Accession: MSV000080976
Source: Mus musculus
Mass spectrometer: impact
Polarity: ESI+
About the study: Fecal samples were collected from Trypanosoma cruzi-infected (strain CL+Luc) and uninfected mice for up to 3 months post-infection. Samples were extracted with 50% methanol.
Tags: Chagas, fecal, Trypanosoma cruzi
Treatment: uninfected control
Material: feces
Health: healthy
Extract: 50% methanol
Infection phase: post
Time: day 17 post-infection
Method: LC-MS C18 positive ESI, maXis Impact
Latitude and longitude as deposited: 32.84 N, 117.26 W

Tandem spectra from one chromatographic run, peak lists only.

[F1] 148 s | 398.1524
data <- data.frame(mz = c(147.0630, 268.0807, 151.9876, 149.0775, 118.0363, 380.1331, 188.0756, 120.0852, 197.0445, 146.0661, 173.0442, 198.0965, 148.0663, 110.0731),
  intensity = c(100, 50, 38, 28, 24, 23, 9, 8, 8, 7, 7, 7, 7, 6))

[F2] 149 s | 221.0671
data <- data.frame(mz = c(186.0939, 185.0866, 108.0729, 107.0652, 187.0973, 120.0850, 159.0844, 169.0702, 110.0760, 170.0656, 109.0758, 84.0878, 146.0687, 152.0529),
  intensity = c(100, 67, 58, 25, 13, 8, 6, 6, 6, 5, 4, 3, 3, 3))

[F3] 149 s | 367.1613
data <- data.frame(mz = c(188.0744, 146.0649, 144.0845, 130.0693, 156.0847, 332.1186, 110.0757, 229.0979, 258.1156, 132.0858, 170.0651, 136.0793, 218.0677, 162.0585),
  intensity = c(100, 65, 45, 37, 29, 27, 25, 22, 19, 17, 16, 13, 13, 12))

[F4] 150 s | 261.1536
data <- data.frame(mz = c(86.1018, 84.0501, 132.1064, 198.1161, 130.0540, 143.1228, 120.0850, 84.0864, 170.1221, 244.1224, 102.0599, 136.0803, 130.0910, 87.1047),
  intensity = c(100, 77, 33, 28, 24, 17, 16, 14, 14, 13, 9, 8, 7, 6))

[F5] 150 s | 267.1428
data <- data.frame(mz = c(120.0856, 166.0899, 74.0662, 84.0867, 110.0756, 121.0894, 70.0715, 158.0986, 221.1343, 162.0629, 156.0826, 103.0603, 130.0665, 136.0822),
  intensity = c(100, 20, 17, 11, 8, 7, 6, 5, 5, 5, 5, 5, 5, 5))

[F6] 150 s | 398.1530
data <- data.frame(mz = c(147.0627, 268.0803, 151.9877, 149.0787, 118.0364, 380.1320, 197.0449, 130.0372, 148.0642, 142.0915, 269.0829, 147.0274, 184.1006, 381.1370),
  intensity = c(100, 53, 45, 30, 25, 22, 11, 7, 5, 5, 5, 5, 5, 5))

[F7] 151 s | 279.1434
data <- data.frame(mz = c(136.0800, 116.0752, 119.0537, 91.0594, 137.0827, 70.0709, 120.0857, 118.0694),
  intensity = c(100, 26, 24, 18, 7, 6, 4, 3))

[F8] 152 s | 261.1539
data <- data.frame(mz = c(86.1018, 84.0494, 132.1071, 130.0538, 198.1159, 170.1209, 120.0852, 244.1214, 84.0863, 143.1230, 146.0635, 142.0540, 110.0762, 136.0804),
  intensity = c(100, 92, 47, 40, 34, 19, 18, 15, 15, 13, 10, 9, 9, 7))

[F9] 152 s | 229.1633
data <- data.frame(mz = c(116.0751, 86.1019, 70.0712, 110.0755, 175.1235, 72.0869, 117.0785, 84.0855, 158.0937, 69.0763, 87.1062, 130.0953, 114.1021, 229.1611),
  intensity = c(100, 85, 36, 15, 10, 6, 5, 5, 4, 4, 4, 3, 3, 3))

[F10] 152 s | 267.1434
data <- data.frame(mz = c(120.0855, 110.0750, 74.0659, 166.0901, 130.0905, 136.0798, 121.0878, 84.0861, 147.1163, 129.1066, 86.1017, 70.0708, 158.0956, 156.0809),
  intensity = c(100, 22, 21, 18, 17, 15, 14, 13, 12, 11, 10, 9, 8, 7))

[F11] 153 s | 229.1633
data <- data.frame(mz = c(116.0754, 86.1021, 70.0713, 110.0768, 69.0763, 117.0794, 84.0857, 175.1229, 72.0868, 87.1061, 130.0924, 158.0943, 71.0744),
  intensity = c(100, 78, 37, 9, 9, 5, 5, 4, 4, 3, 3, 3, 2))

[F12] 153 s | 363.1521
data <- data.frame(mz = c(304.0961, 278.1168, 260.1065, 305.0987, 86.0401, 110.0766, 232.1131, 86.1024, 150.0596, 279.1189, 176.0739, 276.1053, 111.0601, 219.0819),
  intensity = c(100, 46, 31, 16, 14, 12, 8, 7, 7, 6, 5, 5, 4, 3))

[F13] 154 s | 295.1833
data <- data.frame(mz = c(107.0538, 155.1228, 120.0856, 130.0932, 86.1024, 110.0748, 84.0870, 70.0714, 113.0753, 121.0708, 129.1115, 206.1206, 218.1206, 84.0504),
  intensity = c(100, 37, 36, 28, 28, 27, 25, 23, 22, 22, 21, 21, 21, 21))

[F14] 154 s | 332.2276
data <- data.frame(mz = c(159.0959, 86.1019, 132.0863, 170.0640, 144.0851, 110.0759, 130.0678, 185.1694, 136.0787, 147.1153, 84.0875, 72.0884, 175.1241, 84.0499),
  intensity = c(100, 38, 26, 24, 19, 17, 14, 13, 12, 12, 11, 11, 9, 8))

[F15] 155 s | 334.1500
data <- data.frame(mz = c(159.0963, 132.0852, 144.0847, 170.0643, 86.1025, 130.0692, 160.0988, 84.0495, 317.1179, 129.1078, 120.0850, 110.0764, 84.0867, 70.0704),
  intensity = c(100, 38, 37, 23, 22, 19, 10, 9, 9, 8, 8, 7, 5, 5))

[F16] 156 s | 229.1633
data <- data.frame(mz = c(116.0754, 86.1019, 70.0711, 69.0760, 84.0868, 117.0785, 87.1054, 110.0764, 158.0899, 130.0905),
  intensity = c(100, 71, 32, 8, 4, 3, 3, 2, 2, 2))

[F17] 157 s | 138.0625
data <- data.frame(mz = c(138.0596, 78.0392, 79.0473, 96.0494, 124.0441, 80.0540, 108.0482, 94.0446, 92.0533, 136.0442, 95.0445, 105.0492, 106.0346, 111.0378),
  intensity = c(100, 27, 24, 24, 9, 7, 6, 3, 2, 2, 2, 2, 2, 2))

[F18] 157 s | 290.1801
data <- data.frame(mz = c(132.1060, 143.1224, 86.1014, 189.1272, 74.0651, 131.0860, 162.0608, 84.0859, 110.0754, 113.0751, 116.0741, 120.0854, 72.0868, 130.0906),
  intensity = c(100, 89, 68, 42, 34, 33, 31, 21, 17, 16, 15, 14, 12, 12))

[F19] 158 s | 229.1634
data <- data.frame(mz = c(116.0754, 86.1018, 70.0714, 69.0763, 72.0861, 84.0864, 117.0788),
  intensity = c(100, 60, 28, 4, 4, 3, 3))

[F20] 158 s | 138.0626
data <- data.frame(mz = c(138.0593, 78.0404, 96.0496, 79.0464, 124.0440, 108.0491, 94.0461, 80.0556, 106.0330, 111.0359, 105.0379, 93.0635),
  intensity = c(100, 39, 38, 29, 12, 11, 10, 5, 3, 3, 2, 2))

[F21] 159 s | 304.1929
data <- data.frame(mz = c(100.0805, 145.1012, 125.0643, 110.0759, 86.1016, 245.1318, 85.0341, 156.0810, 132.1068, 120.0859, 217.1376, 146.0857, 84.0858, 115.0809),
  intensity = c(100, 72, 64, 58, 57, 38, 37, 34, 31, 28, 28, 24, 22, 21))

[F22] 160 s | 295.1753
data <- data.frame(mz = c(86.1018, 136.0787, 84.0869, 147.1169, 130.0907, 137.0648, 129.1065, 120.0851, 165.0578, 236.1321, 110.0755, 119.0535, 182.0849, 123.0494),
  intensity = c(100, 40, 37, 34, 34, 32, 23, 22, 19, 16, 15, 11, 11, 11))

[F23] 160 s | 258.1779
data <- data.frame(mz = c(183.1176, 86.1023, 175.1231, 84.0496, 138.0957, 158.0968, 116.0762, 110.0755, 182.1329, 72.0868, 70.0704, 155.1223, 170.0645, 156.0785),
  intensity = c(100, 90, 87, 84, 66, 37, 36, 32, 27, 27, 23, 22, 21, 20))

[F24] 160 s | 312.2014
data <- data.frame(mz = c(169.1377, 110.0761, 70.0712, 116.0751, 156.0808, 268.2049, 84.0859, 310.2079, 136.0815, 197.1304, 130.0901, 72.0881, 215.1428, 170.1416),
  intensity = c(100, 63, 41, 31, 26, 22, 14, 11, 10, 10, 9, 9, 7, 7))

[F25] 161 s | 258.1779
data <- data.frame(mz = c(86.1017, 183.1166, 84.0502, 175.1229, 138.0955, 110.0754, 158.0958, 72.0872, 116.0754, 182.1323, 70.0714, 155.1229, 156.0802, 136.0814),
  intensity = c(100, 76, 73, 56, 51, 46, 38, 32, 26, 25, 25, 22, 21, 21))

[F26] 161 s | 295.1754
data <- data.frame(mz = c(86.1017, 136.0797, 130.0912, 165.0587, 84.0865, 129.1068, 147.1174, 137.0636, 120.0854, 206.1202, 123.0493, 147.0479, 182.0847, 156.0810),
  intensity = c(100, 41, 29, 26, 24, 24, 23, 21, 20, 18, 11, 9, 9, 8))

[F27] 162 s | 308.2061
data <- data.frame(mz = c(137.1120, 264.2102, 221.1684, 266.1890, 262.1960, 220.1833, 265.2142, 138.1145, 222.1714, 222.1999, 110.0762, 267.1934, 86.1022, 84.0856),
  intensity = c(100, 70, 41, 37, 15, 12, 11, 9, 8, 7, 6, 6, 5, 5))

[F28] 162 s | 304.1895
data <- data.frame(mz = c(125.0640, 85.0337, 100.0807, 137.1116, 143.0744, 227.0950, 130.0910, 115.0806, 264.2104, 144.1066, 221.1678, 86.1009, 146.0869, 145.1015),
  intensity = c(100, 67, 54, 49, 39, 31, 29, 26, 24, 23, 20, 19, 19, 18))

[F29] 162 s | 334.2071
data <- data.frame(mz = c(130.0908, 175.1133, 132.1061, 102.0602, 173.0959, 157.1020, 86.1017, 136.0804, 233.1520, 112.0803, 74.0660, 84.0497, 187.1478, 116.0744),
  intensity = c(100, 26, 21, 20, 20, 18, 18, 17, 17, 15, 12, 10, 10, 9))

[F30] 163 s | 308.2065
data <- data.frame(mz = c(137.1117, 264.2101, 221.1686, 266.1898, 262.1941, 265.2130, 220.1844, 138.1148, 222.1994, 205.1741, 150.1190, 86.1014, 267.1930, 290.1895),
  intensity = c(100, 59, 37, 32, 16, 10, 9, 7, 7, 6, 5, 5, 5, 5))
